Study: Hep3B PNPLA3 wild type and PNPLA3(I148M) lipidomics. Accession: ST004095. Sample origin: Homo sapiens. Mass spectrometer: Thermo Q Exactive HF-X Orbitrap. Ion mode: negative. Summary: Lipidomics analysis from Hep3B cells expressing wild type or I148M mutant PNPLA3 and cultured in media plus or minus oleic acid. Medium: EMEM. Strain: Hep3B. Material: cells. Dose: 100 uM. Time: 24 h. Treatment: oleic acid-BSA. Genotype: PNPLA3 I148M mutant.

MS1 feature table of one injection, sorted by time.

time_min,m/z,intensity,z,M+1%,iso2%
0.81,218.929,4.0e4,-,-,-
0.83,217.865,3.6e5,-,-,-
0.83,212.849,5.9e4,-,-,-
0.83,213.011,5.1e4,-,-,-
0.84,427.031,4.2e4,-,-,-
0.86,238.931,2.1e5,-,-,-
0.86,306.919,1.8e5,-,-,-
0.86,207.012,1.6e5,1,14,-
0.86,234.001,1.4e5,-,-,-
0.86,231.992,7.0e4,-,-,-
0.86,240.928,6.5e4,-,-,-
0.86,217.976,6.4e4,-,-,-
0.86,308.916,5.7e4,-,-,-
0.86,243.062,5.4e4,-,-,-
0.86,296.890,5.0e4,-,-,-
0.86,227.983,4.5e4,-,-,-
0.87,384.935,2.7e5,1,7,-
0.87,202.928,2.3e5,-,-,-
0.87,242.943,1.7e5,-,-,-
0.87,452.923,1.3e5,-,-,-
0.87,312.095,1.1e5,1,15,-
0.87,369.044,1.0e5,1,27,-
0.87,520.910,1.0e5,1,11,-
0.87,374.906,8.9e4,-,-,-
0.87,264.934,8.5e4,-,-,-
0.87,298.943,8.4e4,-,-,-
0.87,226.966,7.5e4,-,-,-
0.87,510.881,7.4e4,-,-,-
0.87,310.931,6.6e4,-,-,-
0.87,442.894,6.5e4,-,-,-
0.87,578.869,6.2e4,-,-,-
0.87,332.922,6.0e4,-,-,-
0.87,646.857,4.5e4,-,-,-
0.87,714.844,3.9e4,-,-,-
0.89,588.898,9.9e4,-,-,-
0.89,656.885,6.1e4,-,-,-
0.89,724.872,4.9e4,-,-,-
0.90,244.908,3.5e5,1,10,94
0.90,248.902,1.0e5,-,-,-
0.90,221.878,4.3e4,-,-,-
0.92,217.042,4.2e4,-,-,-
0.94,222.878,1.2e5,-,-,-
0.94,220.877,7.5e4,-,-,-
0.94,219.878,6.7e4,-,-,-
0.94,216.879,6.2e4,-,-,-
0.94,325.148,4.9e4,1,22,14
0.94,251.096,4.6e4,-,-,-
0.94,219.049,4.4e4,-,-,-
0.94,218.878,3.7e4,-,-,-
0.94,333.113,3.7e4,-,-,-
0.95,429.080,3.4e5,1,28,-
0.95,447.134,1.6e5,1,26,8
0.95,227.071,8.4e4,-,-,-
0.95,224.880,4.8e4,-,-,-
0.95,205.014,4.0e4,-,-,-
0.95,305.082,3.9e4,-,-,-
0.97,242.176,2.4e5,1,14,-
0.97,305.118,1.6e5,1,23,-
0.97,211.097,9.9e4,1,13,-
0.97,411.160,8.5e4,1,28,-
0.97,543.073,5.1e4,1,44,-
0.97,327.163,4.6e4,1,21,24
0.97,517.202,4.2e4,1,32,-
0.97,514.893,3.8e4,-,-,-
0.98,473.182,3.8e4,1,28,-
1.02,295.155,9.8e4,1,18,-
1.02,221.082,5.4e4,1,12,-
1.02,213.055,4.0e4,-,-,-
1.06,295.137,1.3e5,1,19,-
1.08,433.140,2.0e5,1,25,-
1.08,283.137,1.7e5,1,18,-
1.08,307.137,5.8e4,-,-,-
1.12,423.164,1.3e5,1,18,-
1.14,401.179,8.8e4,-,-,-
1.14,378.918,4.7e4,-,-,-
1.15,210.884,1.2e5,-,-,-
1.15,221.154,9.2e4,-,-,-
1.15,439.158,5.4e4,-,-,-
1.15,475.197,5.0e4,-,-,-
1.15,227.129,5.0e4,-,-,-
1.15,743.148,4.3e4,-,-,-
1.17,365.140,3.3e5,1,26,-
1.17,407.168,1.8e5,-,-,-
1.17,433.127,1.4e5,-,-,-
1.17,214.509,1.2e5,-,-,-
1.17,427.111,7.7e4,-,-,-
1.17,501.115,6.5e4,-,-,-
1.17,579.067,6.0e4,-,-,-
1.17,220.147,4.3e4,-,-,-
1.17,631.073,3.7e4,-,-,-
1.18,236.105,1.3e5,-,-,-
1.18,314.112,9.0e4,-,-,-
1.18,308.150,6.8e4,-,-,-
1.18,459.203,5.5e4,-,-,-
1.18,236.141,5.1e4,-,-,-
1.18,242.994,5.1e4,-,-,-
1.20,242.082,1.8e5,-,-,-
1.20,298.651,6.3e4,-,-,-
1.20,295.665,6.2e4,-,-,-
1.20,235.170,4.9e4,-,-,-
1.22,705.129,3.9e4,-,-,-
1.23,308.075,1.1e5,-,-,-
1.25,387.286,2.2e5,-,-,-
1.25,241.144,9.2e4,-,-,-
1.25,285.207,4.9e4,-,-,-
1.26,243.160,7.8e4,-,-,-
1.28,279.163,6.6e4,-,-,-
1.28,248.953,4.6e4,-,-,-
1.29,232.986,1.9e5,-,-,-
1.29,311.067,1.9e5,-,-,-
1.31,441.126,1.5e5,-,-,-
1.31,311.273,1.5e5,-,-,-
1.31,293.139,1.3e5,-,-,-
1.31,324.172,9.5e4,-,-,-
1.31,212.881,8.5e4,-,-,-
1.31,302.833,7.2e4,-,-,-
1.31,313.238,5.0e4,-,-,-
1.31,609.329,4.3e4,-,-,-
1.32,271.016,1.9e5,-,-,-
1.32,321.153,6.3e4,-,-,-
1.34,353.200,2.8e5,1,26,-
1.34,388.155,1.5e5,-,-,-
1.34,433.141,1.1e5,-,-,-
1.34,275.076,8.1e4,-,-,-
1.34,208.097,6.1e4,-,-,-
1.34,421.226,5.4e4,-,-,-
1.36,212.910,1.4e5,-,-,-
1.36,210.969,1.1e5,-,-,-
1.36,427.110,8.2e4,-,-,-
1.36,429.210,6.5e4,-,-,-
1.37,299.159,3.3e5,-,-,-
1.39,207.931,7.2e4,-,-,-
1.39,302.828,6.3e4,-,-,-
1.40,502.148,1.1e5,-,-,-
1.40,280.155,6.9e4,-,-,-
1.40,389.159,6.2e4,-,-,-
1.40,382.131,5.3e4,-,-,-
1.45,485.279,5.3e4,-,-,-
1.45,203.060,4.0e4,-,-,-
1.48,323.168,2.7e5,-,-,-
1.49,378.918,5.6e4,-,-,-
1.53,311.064,1.3e5,-,-,-
1.53,228.905,1.1e5,-,-,-
1.53,233.154,9.7e4,-,-,-
1.53,325.292,6.6e4,-,-,-
1.53,645.088,6.1e4,-,-,-
1.54,515.131,6.1e4,-,-,-
1.54,248.953,5.6e4,-,-,-
1.54,407.168,5.4e4,-,-,-
1.54,509.114,5.3e4,-,-,-
1.56,441.126,1.9e5,-,-,-
1.56,312.774,9.5e4,-,-,-
1.56,309.575,9.2e4,-,-,-
1.56,486.996,6.8e4,-,-,-
1.56,256.955,5.4e4,-,-,-
1.56,212.964,5.1e4,-,-,-
1.57,300.096,2.6e5,-,-,-
1.57,447.143,2.2e5,-,-,-
1.57,214.508,1.9e5,-,-,-
1.57,299.919,1.8e5,-,-,-
1.57,623.344,1.6e5,-,-,-
1.57,337.184,1.0e5,-,-,-
1.57,583.118,6.1e4,-,-,-
1.57,577.101,5.4e4,-,-,-
1.59,221.154,1.4e5,-,-,-
1.59,396.146,1.3e5,-,-,-
1.59,481.257,1.3e5,-,-,-
1.59,637.359,7.0e4,-,-,-
1.59,312.784,5.4e4,-,-,-
1.61,242.994,5.7e4,-,-,-
1.62,415.317,9.8e4,-,-,-
1.62,315.254,8.0e4,-,-,-
1.70,397.226,2.2e5,1,19,-
1.72,507.273,5.2e4,-,-,-
1.73,337.205,6.8e4,-,-,-
1.75,441.253,1.2e5,1,18,-
1.75,512.299,1.2e5,1,34,-
1.76,391.285,9.7e4,1,26,-
1.78,485.279,8.3e4,-,-,-
1.78,612.330,4.9e4,-,-,-
1.78,557.288,4.5e4,-,-,-
1.81,529.305,3.9e4,-,-,-
1.83,524.278,2.7e5,1,25,-
1.83,410.162,4.2e4,-,-,-
1.84,214.505,5.9e4,-,-,-
1.84,297.243,4.7e4,-,-,-
1.86,393.172,2.1e5,1,28,-
1.86,461.159,8.2e4,1,26,-
1.86,326.900,4.2e4,-,-,-
1.86,455.142,4.1e4,-,-,-
1.86,323.482,3.9e4,-,-,-
1.87,250.145,1.0e5,-,-,-
1.87,214.509,6.2e4,-,-,-
1.89,588.331,1.2e5,1,28,-
1.89,478.294,4.8e4,-,-,-
1.89,325.080,4.5e4,-,-,-
1.90,381.232,4.7e4,-,-,-
1.92,450.263,9.0e4,1,24,-
1.92,564.331,6.7e4,1,35,-
1.95,552.273,7.2e4,1,36,-
